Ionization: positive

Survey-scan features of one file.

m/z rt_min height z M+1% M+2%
596.501 15.29 3.9e1 - - -
640.551 15.29 3.9e1 - - -
434.352 15.29 3.5e1 - - -
637.620 15.29 3.4e1 - - -
427.379 15.29 3.3e1 - - -
663.453 15.29 3.2e1 - - -
526.516 15.30 9.5e1 - - -
371.097 15.30 8.2e1 - - -
616.556 15.30 7.2e1 - - -
561.497 15.30 6.7e1 - - -
593.556 15.30 6.2e1 - - -
487.361 15.30 5.7e1 - - -
624.621 15.30 5.5e1 - - -
471.464 15.30 4.9e1 - - -
676.650 15.30 4.8e1 - - -
357.250 15.30 4.3e1 - - -
703.509 15.30 4.3e1 - - -
485.483 15.30 3.2e1 - - -
540.430 15.31 8.6e1 - - -
586.502 15.31 7.8e1 - - -
517.430 15.31 7.4e1 - - -
646.607 15.31 6.5e1 - - -
286.900 15.31 4.6e1 - - -
790.549 15.31 4.5e1 - - -
674.638 15.31 4.4e1 - - -
568.170 15.31 3.7e1 - - -
576.531 15.31 1.1e2 - - -
512.393 15.31 9.4e1 - - -
582.576 15.31 8.0e1 - - -
477.400 15.31 5.6e1 - - -
510.382 15.31 5.1e1 - - -
760.550 15.31 5.1e1 - - -
678.637 15.31 4.7e1 - - -
644.455 15.31 3.4e1 - - -
452.399 15.32 1.1e2 - - -
542.426 15.32 1.1e2 - - -
551.517 15.32 9.5e1 - - -
502.423 15.32 7.9e1 - - -
467.417 15.32 7.8e1 - - -
435.353 15.32 6.0e1 - - -
